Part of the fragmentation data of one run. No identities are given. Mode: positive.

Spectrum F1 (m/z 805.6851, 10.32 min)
mz,intensity
60.0452,43
81.0705,89
83.0856,44
93.0702,46
95.0860,80
109.1012,90
119.0863,49
121.1017,55
123.1173,62
140.8622,46
200.8163,39
278.0203,47
290.0170,40
378.4102,42
409.2583,100
653.5543,44

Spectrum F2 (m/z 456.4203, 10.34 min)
mz,intensity
57.0704,4
60.0451,20
69.0702,5
70.0657,12
71.0860,5
81.0703,32
83.0858,4
85.1016,5
93.0702,7
95.0859,10
97.1013,4
105.0698,4
107.0858,6
109.1013,6
111.1170,4
121.1016,4
135.1167,4
147.1169,5
161.1325,5
438.4088,4
439.4119,4
456.4200,100

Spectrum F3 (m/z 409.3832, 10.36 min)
mz,intensity
69.0704,23
81.0704,64
83.0859,15
93.0702,15
95.0859,100
107.0859,28
109.1014,88
111.1170,13
119.0857,13
121.1013,34
123.1170,41
133.1013,19
135.1167,32
137.1323,64
147.1168,16
149.1324,35
161.1326,18
163.1481,31
175.1484,14
177.1636,18
191.1789,15
203.1797,14

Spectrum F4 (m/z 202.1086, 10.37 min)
mz,intensity
68.0500,1
79.0295,4
93.0450,7
95.0605,1
96.0445,1
114.9567,2
119.0603,2
119.0855,1
120.0556,15
121.0636,4
134.0711,4
145.1009,2
159.1168,1
161.0819,100
162.0868,7
175.0975,2
179.0923,5
202.1082,11

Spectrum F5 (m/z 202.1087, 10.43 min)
mz,intensity
67.0297,1
68.0499,1
79.0295,5
93.0450,4
95.0607,1
114.9565,3
119.0605,2
120.0557,15
121.0634,4
132.9670,1
134.0711,3
135.0665,1
145.1012,1
147.1164,1
159.1167,1
161.0820,100
162.0871,6
179.0923,6
202.1085,11

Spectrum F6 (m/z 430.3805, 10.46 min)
mz,intensity
57.0705,2
71.0860,1
136.0882,2
137.0959,2
151.0754,4
164.0831,31
165.0909,100
166.0944,19
167.0700,5
177.0912,2
205.1221,10
206.1261,2
311.2952,3
312.2959,2
371.2563,2
430.3793,5

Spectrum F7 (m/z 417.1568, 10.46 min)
mz,intensity
83.0865,2
98.0968,26
150.0677,8
151.0222,2
151.0753,30
152.0790,4
179.8853,2
182.1545,14
188.0292,2
191.1062,5
385.2352,2
417.1564,100

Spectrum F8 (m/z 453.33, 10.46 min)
mz,intensity
187.0365,84
201.8637,5
208.8829,18
226.8934,30
269.8209,5
280.8658,7
285.8150,28
287.8309,12
291.8055,19
298.8252,5
308.8071,70
309.8144,18
313.8072,4
314.8181,6
318.7918,98
325.8099,28
326.8175,23
336.8022,100
359.8175,5
363.7891,18
381.8003,13
453.3311,12

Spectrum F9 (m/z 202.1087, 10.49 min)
mz,intensity
68.0499,3
79.0296,3
93.0450,6
95.0606,1
95.0858,1
96.0445,1
114.9564,1
119.0606,3
120.0557,14
121.0638,5
134.0712,4
147.1171,1
159.1168,1
161.0820,100
162.0859,7
175.0976,1
179.0924,6
202.1086,8

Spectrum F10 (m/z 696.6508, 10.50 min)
mz,intensity
57.0705,9
60.0451,100
67.0548,15
69.0706,18
71.0863,6
79.0546,9
81.0705,18
83.0861,12
91.0547,12
93.0704,13
95.0860,22
97.1016,9
107.0857,10
109.1015,13
119.0858,13
121.1015,11
133.1015,11
262.2524,71
263.2581,8
280.2638,32
298.2743,16
311.2936,25

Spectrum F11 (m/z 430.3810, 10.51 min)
mz,intensity
57.0706,4
69.0706,2
71.0861,3
85.1017,1
95.0862,1
109.1014,1
121.0651,1
136.0885,2
137.0964,1
151.0752,4
164.0832,31
165.0910,100
166.0945,20
167.0701,9
177.0910,1
205.1223,9
206.1270,2
207.1022,2
311.2964,4
312.2979,3
430.3800,5

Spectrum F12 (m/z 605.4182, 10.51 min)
mz,intensity
57.0707,1
69.0705,2
81.0706,2
107.0859,1
119.0853,1
189.0920,2
251.1064,2
279.1019,7
281.1187,4
294.1245,4
297.1118,2
309.1122,19
310.1195,5
311.1270,9
321.1123,6
322.1198,8
323.1277,6
334.9060,1
339.1229,100
340.1292,30
341.1382,29
605.4218,48

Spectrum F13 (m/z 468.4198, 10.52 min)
mz,intensity
55.0550,12
63.9948,24
63.9986,15
67.0550,20
69.0706,71
81.0704,100
83.0861,14
84.0813,67
93.0703,27
95.0860,54
107.0859,29
109.1015,36
119.0855,17
121.1015,27
123.1170,20
126.0915,12
135.1167,19
147.1170,14
149.1326,16
152.1435,14
450.4092,17
468.4225,36

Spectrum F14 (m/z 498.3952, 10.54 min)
mz,intensity
69.0706,10
81.0701,24
93.0702,15
95.0859,17
107.0858,16
108.0811,6
109.1017,11
110.0968,14
121.1013,16
123.1169,11
133.1014,13
145.1010,5
147.1167,9
190.1588,14
204.1750,100
205.1781,6
272.2371,17
274.2183,19
466.3680,20
480.3840,36
481.3868,10
498.3920,52

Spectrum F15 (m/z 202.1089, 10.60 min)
mz,intensity
68.0499,2
79.0295,4
92.0499,1
93.0452,5
114.9566,3
119.0605,4
120.0557,17
121.0644,2
132.9670,1
134.0712,3
145.1004,2
160.0874,1
161.0821,100
162.0873,5
175.0977,1
179.0931,7
202.1085,10

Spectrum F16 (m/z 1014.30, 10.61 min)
mz,intensity
73.0473,75
91.0578,100
149.0450,16
167.0551,35
223.0638,10
225.0427,24
226.0430,5
237.0792,79
238.0799,23
239.0747,9
239.0962,5
268.9780,4
285.0095,64
286.0107,20
287.0080,15
299.0617,51
300.0613,17
301.0605,9
355.0698,15
359.0277,38
360.0287,19
361.0275,14

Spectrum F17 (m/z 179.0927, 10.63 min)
mz,intensity
56.0138,27
66.0235,2
68.0499,7
95.0606,30
96.0560,6
97.0399,21
97.0761,5
110.0713,8
112.0869,3
120.0554,5
121.0760,2
122.0712,3
136.0867,12
137.0821,100
137.1071,3
138.0857,7
138.1022,11
139.0979,3
155.9744,2
161.0819,5
162.1026,6
179.0923,13

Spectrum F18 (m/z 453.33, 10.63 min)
mz,intensity
81.0703,5
187.0363,64
208.8831,21
226.8932,31
280.8679,9
285.8151,26
287.8308,6
291.8056,18
298.8235,6
307.7990,5
308.8077,66
309.8136,11
318.7916,100
319.7958,11
325.8104,32
326.8186,24
336.8025,87
337.8032,6
359.8177,11
363.7891,18
381.7993,14
453.3326,11

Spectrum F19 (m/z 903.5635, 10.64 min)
mz,intensity
459.2172,28
460.2251,100
461.2310,36
473.2365,21
492.2523,76
493.2568,15
503.2418,11
505.2220,34
506.2253,9
515.2418,19
519.2390,59
520.2446,30
531.2383,13
533.2556,24
547.2726,20
548.2746,11
593.2787,16
606.2825,20
635.2871,21
809.5259,9
825.5295,56
826.5338,24

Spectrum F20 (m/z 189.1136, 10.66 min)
mz,intensity
66.0344,20
67.0295,13
80.0499,13
106.0524,4
107.0606,66
108.0560,6
110.0717,5
119.0857,5
122.0712,13
124.0865,4
134.0714,4
147.0666,20
147.0779,6
148.0868,100
149.0820,44
150.0899,15
161.0822,5
163.0973,12
165.0080,5
167.0062,5
173.0822,11
189.1134,66

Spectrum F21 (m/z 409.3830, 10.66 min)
mz,intensity
69.0703,19
81.0704,56
83.0859,10
93.0702,11
95.0859,100
97.1016,8
107.0855,38
109.1015,71
121.1011,33
123.1171,32
133.1008,19
135.1167,29
137.1323,39
147.1163,9
149.1323,39
161.1323,8
163.1483,20
175.1481,13
177.1639,11
189.1630,11
203.1793,25
217.1950,8

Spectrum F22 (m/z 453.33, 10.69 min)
mz,intensity
187.0366,52
208.8829,21
226.8937,30
280.8692,8
285.8152,23
287.8310,11
291.8053,17
298.8236,4
308.8078,72
309.8151,17
314.8181,5
318.7921,94
319.7971,8
325.8094,22
326.8171,19
336.8025,100
337.8047,5
343.8235,7
359.8195,8
363.7887,15
381.8001,15
453.3293,9

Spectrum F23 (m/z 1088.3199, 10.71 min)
mz,intensity
91.0578,100
149.0445,13
167.0554,42
223.0635,13
225.0426,30
237.0791,86
238.0799,24
239.0730,10
239.0983,12
268.9772,8
285.0094,77
286.0095,27
287.0068,14
299.0616,62
300.0617,24
301.0600,12
344.9736,7
355.0691,19
356.0712,10
359.0283,48
360.0291,24
361.0253,14

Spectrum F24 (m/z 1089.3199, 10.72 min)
mz,intensity
91.0578,100
149.0444,12
167.0555,36
223.0638,13
225.0428,23
237.0793,83
238.0800,30
239.0737,17
239.0952,9
285.0096,64
286.0098,30
287.0066,26
299.0616,50
300.0624,23
301.0592,22
342.9980,7
355.0703,19
356.0694,8
357.0683,10
359.0282,31
360.0278,23
361.0265,21

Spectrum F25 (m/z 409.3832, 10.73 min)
mz,intensity
69.0705,18
81.0704,46
83.0859,9
93.0705,14
95.0859,100
107.0858,26
109.1014,72
111.1171,15
121.1012,40
123.1169,41
135.1168,32
137.1325,46
149.1326,38
161.1324,9
163.1482,21
177.1645,8
191.1793,21
203.1802,14
205.1951,15
231.2106,9
257.2266,8
271.2424,9

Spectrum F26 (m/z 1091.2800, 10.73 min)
mz,intensity
91.0578,100
93.0544,7
149.0447,7
167.0554,33
225.0425,21
237.0788,50
238.0800,27
239.0744,30
285.0088,41
286.0081,25
287.0064,34
288.0074,7
299.0616,40
300.0613,21
301.0592,36
302.0596,5
355.0707,6
357.0687,6
359.0281,22
360.0286,17
361.0263,22
362.0257,7

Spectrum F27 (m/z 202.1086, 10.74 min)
mz,intensity
68.0500,3
79.0294,4
93.0451,6
95.0610,1
102.0915,1
114.9564,1
119.0606,3
120.0556,14
121.0635,4
132.9666,1
134.0712,3
147.1169,1
159.1168,1
161.0821,100
162.0869,6
175.0974,3
179.0929,5
202.1087,12

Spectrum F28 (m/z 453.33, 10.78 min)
mz,intensity
187.0365,67
208.8833,23
219.8761,5
226.8937,21
269.8208,5
280.8688,11
285.8150,21
287.8307,11
290.7965,5
291.8051,15
308.8081,69
309.8130,13
318.7919,100
325.8109,28
326.8187,24
336.8027,99
337.8059,5
341.8040,5
343.8215,9
363.7891,15
381.8000,14
453.3319,14

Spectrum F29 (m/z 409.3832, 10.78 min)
mz,intensity
67.0547,8
69.0705,17
81.0704,55
83.0860,9
95.0860,100
97.1015,8
107.0860,30
109.1015,81
111.1170,7
121.1013,42
123.1171,36
133.1015,9
135.1168,26
137.1325,55
147.1173,9
149.1326,29
161.1326,7
163.1483,22
191.1792,15
203.1785,8
231.2107,9
271.2431,7

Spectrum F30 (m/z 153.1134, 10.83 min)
mz,intensity
58.0658,4
59.0608,10
68.0501,12
69.0452,4
70.0657,19
71.0607,10
72.0448,4
83.0607,7
85.0764,8
95.0607,34
97.0763,9
109.0760,11
110.0716,18
111.0794,10
111.0919,39
112.0874,76
122.0710,11
126.1026,9
135.0916,7
136.0869,57
137.1072,7
153.1131,100

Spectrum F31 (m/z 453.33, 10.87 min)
mz,intensity
187.0361,68
201.8654,4
208.8832,22
219.8747,5
226.8936,22
274.8003,4
280.8677,4
285.8165,21
287.8315,6
291.8037,17
298.8235,4
308.8077,66
309.8140,13
318.7917,100
319.7948,5
325.8095,21
326.8178,20
330.8100,5
336.8026,82
363.7892,15
381.7994,13
453.3323,13

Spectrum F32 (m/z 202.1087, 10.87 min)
mz,intensity
68.0500,2
79.0297,5
92.0498,1
93.0449,6
95.0607,2
102.0916,1
105.0704,2
114.9565,3
119.0607,2
120.0558,15
121.0633,4
132.9671,2
134.0715,5
135.0661,1
145.1017,1
161.0820,100
162.0874,6
175.0980,3
179.0925,7
202.1087,16

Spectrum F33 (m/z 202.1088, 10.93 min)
mz,intensity
79.0295,4
93.0449,5
95.0608,2
102.0913,1
114.9564,3
119.0603,3
120.0557,13
121.0635,4
132.9670,1
134.0713,3
144.0551,1
161.0821,100
162.0868,6
175.0974,1
179.0930,5
202.1083,11

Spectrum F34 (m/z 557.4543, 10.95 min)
mz,intensity
79.8755,5
89.0600,11
187.0362,9
229.8966,14
288.1711,8
343.8892,7
404.4901,6
557.4524,100

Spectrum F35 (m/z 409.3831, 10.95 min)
mz,intensity
67.0547,7
69.0704,19
81.0704,55
93.0700,11
95.0859,100
107.0858,25
109.1013,70
111.1170,7
119.0853,14
121.1013,39
123.1168,35
133.1011,15
135.1168,28
137.1323,55
147.1169,13
149.1327,26
161.1326,13
163.1481,18
175.1480,12
177.1643,11
231.2107,26
271.2418,12

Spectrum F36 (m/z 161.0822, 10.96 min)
mz,intensity
54.0344,4
67.0296,4
68.0501,16
69.0453,2
79.0296,27
80.0373,17
81.0451,2
92.0497,2
93.0451,29
95.0607,7
96.0447,6
105.0702,7
107.0606,5
108.0557,2
119.0607,8
119.0856,5
120.0558,68
121.0638,61
133.0634,4
134.0713,21
138.0663,7
161.0822,100

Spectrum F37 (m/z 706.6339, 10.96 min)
mz,intensity
81.0704,7
87.0922,5
107.0859,5
109.1012,7
205.1236,6
276.1362,5
311.8422,6
354.8634,7
514.2674,6
589.5630,6
706.6280,100

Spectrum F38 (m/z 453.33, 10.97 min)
mz,intensity
89.0603,5
151.0748,5
187.0364,88
208.8827,19
219.8757,4
226.8935,26
280.8676,11
285.8155,22
287.8286,8
291.8047,21
298.8229,5
308.8073,70
309.8137,13
318.7921,100
319.7979,5
325.8108,26
326.8164,21
336.8024,90
359.8190,5
363.7892,15
381.7981,10
453.3323,13

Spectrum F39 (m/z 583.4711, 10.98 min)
mz,intensity
71.0861,7
257.1530,24
301.6689,6
371.1288,6
550.7750,7
583.4724,100

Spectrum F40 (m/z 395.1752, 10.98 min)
mz,intensity
57.0705,4
69.0704,1
81.0705,1
95.0858,1
96.0809,2
98.0968,100
99.1002,5
109.1014,1
119.0862,1
121.1010,2
145.1011,1
182.1538,16
311.1171,54
312.1199,6
395.1726,1

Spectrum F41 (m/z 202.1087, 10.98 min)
mz,intensity
68.0500,1
79.0294,5
92.0500,1
93.0451,6
95.0606,3
114.9563,3
119.0605,4
120.0557,16
121.0633,4
132.9668,3
134.0714,4
145.1012,1
147.1168,1
159.1169,3
161.0821,100
162.0866,7
175.0975,3
178.9594,1
179.0929,7
202.1084,11

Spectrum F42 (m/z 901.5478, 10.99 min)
mz,intensity
69.0704,4
473.1971,5
499.2130,22
500.2133,5
501.2260,4
517.2229,25
518.2289,7
527.2073,5
529.2243,21
530.2247,5
535.2302,4
545.2184,100
546.2225,25
555.2016,6
561.2106,5
562.2180,5
563.2280,4
573.2134,27
574.2175,8
577.2438,2
605.2383,11
606.2440,4

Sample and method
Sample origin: Euphorbiaceae
Mass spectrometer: Q-Exactive Plus
Preparation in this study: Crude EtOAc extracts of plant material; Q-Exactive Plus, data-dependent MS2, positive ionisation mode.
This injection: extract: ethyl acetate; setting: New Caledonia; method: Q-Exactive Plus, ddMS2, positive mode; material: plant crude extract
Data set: New Caledonian Euphorbiaceae part1
